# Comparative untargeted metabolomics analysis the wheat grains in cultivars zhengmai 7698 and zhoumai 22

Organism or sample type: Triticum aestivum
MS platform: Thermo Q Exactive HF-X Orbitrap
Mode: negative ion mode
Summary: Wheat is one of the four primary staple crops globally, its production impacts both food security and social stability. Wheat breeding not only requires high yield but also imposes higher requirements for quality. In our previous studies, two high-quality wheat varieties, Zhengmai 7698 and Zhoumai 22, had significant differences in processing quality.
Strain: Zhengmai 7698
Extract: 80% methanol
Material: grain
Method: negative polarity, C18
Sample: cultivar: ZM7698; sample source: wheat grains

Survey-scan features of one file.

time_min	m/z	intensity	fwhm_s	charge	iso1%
9.80	619.2480	6.1e6	5	1	27
9.80	634.3340	5.3e6	8	1	30
9.80	321.2046	5.1e6	6	1	17
9.80	823.2101	2.1e6	4	1	27
9.81	702.3217	2.7e6	7	1	35
9.81	510.8814	2.3e6	23	-	-
9.81	770.3099	1.8e6	6	-	-
9.81	838.2964	1.3e6	8	-	-
9.81	585.3283	1.3e6	6	1	39
9.81	352.2856	1.1e6	6	-	-
9.81	906.2832	1.0e6	5	-	-
9.82	353.2484	2.4e6	4	-	-
9.82	555.5188	1.6e6	6	-	-
9.83	446.3767	5.6e6	8	1	30
9.83	471.3117	5.6e6	5	1	34
9.83	301.2173	3.4e6	5	1	24
9.83	397.3114	1.7e6	4	-	-
9.83	337.2746	1.3e6	5	-	-
9.83	299.2229	1.1e6	6	-	-
9.84	337.3113	7.4e6	5	1	21
9.84	445.4053	5.1e6	6	1	37
9.84	754.5034	4.2e6	23	1	43
9.84	299.2590	2.9e6	5	1	22
9.84	367.2637	2.2e6	5	1	29
9.84	583.4943	2.0e6	5	1	31
9.84	427.3217	1.4e6	5	-	-
9.84	1423.8867	1.3e6	4	1	86
9.84	461.3637	1.3e6	6	-	-
9.84	854.8309	1.1e6	23	-	-
9.84	491.4105	1.1e6	12	-	-
9.84	368.2470	1.1e6	5	-	-
9.84	1265.8388	1.0e6	4	1	87
9.85	426.3013	8.0e6	5	1	28
9.85	281.2485	6.1e6	6	1	17
9.85	712.4930	4.6e6	8	1	38
9.85	768.5540	4.1e6	9	1	44
9.85	802.5607	2.9e6	9	1	46
9.85	271.2279	2.8e6	9	1	19
9.85	459.3479	1.9e6	5	1	38
9.85	771.5196	1.9e6	7	1	46
9.85	589.4265	1.9e6	9	1	40
9.85	477.2239	1.8e6	8	-	-
9.85	734.4773	1.7e6	8	1	50
9.85	1004.6214	1.7e6	3	1	51
9.85	221.6335	1.4e6	6	-	-
9.85	1347.9064	1.3e6	6	1	84
9.85	559.4736	1.2e6	4	-	-
9.85	812.6256	1.2e6	4	-	-
9.85	429.3377	1.1e6	4	-	-
9.85	415.3221	1.1e6	5	-	-
9.85	546.2818	1.1e6	8	-	-
9.86	745.5032	8.0e6	9	1	54
9.86	816.6212	7.1e6	8	1	49
9.86	459.3120	4.5e6	5	-	-
9.86	381.3374	3.3e6	8	1	28
9.86	225.0073	2.1e6	6	-	-
9.86	685.4820	1.9e6	19	1	44
9.86	152.9949	1.7e6	9	-	-
9.86	815.4980	1.6e6	6	-	-
9.86	726.6253	1.4e6	17	1	60
9.86	112.9813	1.3e6	7	-	-
9.86	690.5083	1.2e6	14	-	-
9.86	769.5036	1.1e6	5	-	-
9.87	831.5039	3.5e6	9	1	52
9.87	299.0261	2.9e6	6	-	-
9.87	326.2695	2.3e6	8	1	24
9.87	283.2642	2.1e6	8	1	29
9.87	227.2013	2.0e6	7	-	-
9.87	373.0449	1.4e6	8	-	-
9.87	447.0642	1.1e6	6	-	-
9.88	387.2905	4.8e6	4	1	28
9.88	265.1479	4.5e6	13	1	13
9.88	411.3266	3.6e6	4	1	34
9.88	804.5765	3.6e6	9	1	43
9.88	417.3376	2.8e6	8	1	29
9.88	293.1795	2.3e6	14	-	-
9.88	367.2851	1.6e6	5	-	-
9.88	788.5452	1.2e6	9	-	-
9.88	581.3003	1.2e6	7	-	-
9.89	471.3848	1.3e6	8	-	-
9.90	401.2908	2.8e6	5	1	26
9.90	343.2652	1.8e6	4	-	-
9.90	303.2330	1.3e6	6	-	-
9.90	658.8896	1.2e6	12	-	-
9.90	435.2516	1.0e6	6	-	-
9.91	697.4824	2.3e6	33	-	-
9.91	329.2698	1.1e6	5	-	-
9.92	443.3167	4.5e6	5	1	26
9.92	353.3060	2.1e6	12	-	-
9.92	224.0271	1.5e6	13	-	-
9.92	690.8797	1.2e6	16	-	-
9.93	514.8932	6.9e6	22	1	9
9.93	149.0086	5.6e6	8	-	-
9.93	313.0786	4.4e6	5	1	20
9.93	928.8356	2.8e6	15	1	15
9.93	793.5479	2.6e6	13	1	54
9.93	297.0469	2.4e6	7	-	-
9.93	786.8433	2.0e6	21	1	33
9.93	494.9110	1.5e6	19	-	-
9.93	225.0249	1.4e6	9	-	-
9.93	655.1600	1.2e6	4	1	57
9.93	698.8732	1.1e6	18	-	-
9.94	121.0283	6.7e6	19	-	-
9.94	582.8809	6.0e6	22	-	-
9.94	446.9059	5.7e6	23	1	9
9.94	860.8479	4.8e6	18	1	18
9.94	389.3426	4.3e6	8	1	28
9.94	239.0595	3.9e6	13	-	-
9.94	465.3406	3.8e6	12	1	30
9.94	721.5034	3.3e6	34	-	-
9.94	718.8560	3.1e6	21	-	-
9.94	552.5000	2.6e6	13	1	55
9.94	442.8941	2.3e6	22	-	-
9.94	578.8691	2.3e6	22	-	-
9.94	493.3722	2.1e6	15	-	-
9.94	409.3323	1.9e6	6	-	-
9.94	646.8569	1.7e6	22	-	-
9.94	758.8669	1.5e6	10	-	-
9.94	826.8546	1.2e6	11	-	-
9.94	609.5582	1.2e6	17	-	-
9.94	1064.8100	1.1e6	8	-	-
9.94	714.8440	1.1e6	22	-	-
9.95	309.2048	5.1e6	4	1	16
9.95	650.8685	4.4e6	22	1	21
9.95	996.8225	1.7e6	11	-	-
9.95	630.8862	1.6e6	19	-	-
9.95	470.2575	1.6e6	4	-	-
9.95	562.8987	1.4e6	21	-	-
9.95	469.2507	1.3e6	6	-	-
9.95	664.4204	1.0e6	5	-	-
9.96	354.3011	4.0e6	4	1	28
9.96	411.3483	2.9e6	5	1	27
9.96	426.9233	1.5e6	18	-	-
9.96	110.9783	1.2e6	10	-	-
9.96	221.6320	1.1e6	12	-	-
9.96	309.1740	1.0e6	13	-	-
9.97	283.2279	2.6e6	13	-	-
9.97	457.2963	2.4e6	5	1	29
9.97	553.2702	1.3e6	8	-	-
9.97	460.3158	1.2e6	5	-	-
9.98	823.1330	4.9e6	4	1	32
9.98	429.3008	3.7e6	6	1	37
9.98	891.1205	2.5e6	4	1	37
9.98	609.5108	1.3e6	3	1	42
9.98	323.2587	1.1e6	6	-	-
9.98	475.3640	1.1e6	4	-	-
9.99	755.1455	6.7e6	5	1	34
9.99	680.6202	6.3e6	17	1	51
9.99	419.3530	3.4e6	5	1	30
9.99	545.1661	2.4e6	9	1	22
9.99	613.1532	2.1e6	10	-	-
9.99	601.3961	1.8e6	8	-	-
9.99	959.1069	1.7e6	3	-	-
9.99	749.1280	1.4e6	3	-	-
9.99	681.1406	1.4e6	10	-	-
9.99	921.3929	5.4e6	7	1	38
9.99	989.3800	3.8e6	7	1	46
9.99	701.4846	2.5e6	9	-	-
9.99	1057.3675	2.4e6	8	1	57
9.99	278.9912	1.4e6	8	-	-
9.99	1224.6172	1.3e6	6	-	-
9.99	888.6781	1.2e6	6	1	46
9.99	847.3877	1.2e6	6	-	-
9.99	279.4787	1.1e6	5	-	-
9.99	710.6304	1.1e6	16	1	57
10.00	409.1908	8.2e6	8	-	-
10.00	853.4054	7.5e6	6	1	39
10.00	842.6731	7.3e6	4	1	47
10.00	325.2748	5.4e6	8	1	21
10.00	379.1583	4.1e6	6	1	26
10.00	1155.6267	2.8e6	5	1	72
10.00	1050.8556	2.0e6	3	1	62
10.00	536.5244	1.4e6	6	-	-
10.00	722.5068	1.4e6	33	-	-
10.00	664.6253	1.3e6	9	1	48
10.00	779.4010	1.2e6	6	-	-
10.00	1457.8469	1.1e6	4	1	68
10.00	391.2470	1.1e6	5	-	-
10.00	381.3741	1.1e6	22	-	-
10.00	278.7756	1.1e6	4	-	-
10.00	571.3422	1.0e6	3	-	-
10.01	1033.7926	6.8e6	5	1	64
10.01	559.4733	6.6e6	3	1	41
10.01	337.1919	3.1e6	6	-	-
10.01	814.6416	2.9e6	5	1	53
10.01	1321.8737	2.9e6	5	1	80
10.01	643.4259	2.6e6	6	1	47
10.01	711.4136	2.0e6	5	1	41
10.01	1060.7960	1.9e6	6	1	93
10.01	1185.8986	1.6e6	4	1	93
10.01	789.5292	1.5e6	2	-	-
10.01	753.5517	1.5e6	5	-	-
10.01	473.1664	1.4e6	6	-	-
10.01	788.5086	1.4e6	6	-	-
10.01	529.3748	1.3e6	4	-	-
10.01	541.1544	1.2e6	8	-	-
10.01	1291.6001	1.2e6	6	1	87
10.02	883.6778	6.7e6	3	1	62
10.02	425.2576	6.2e6	6	1	21
10.02	121.0283	5.5e6	3	-	-
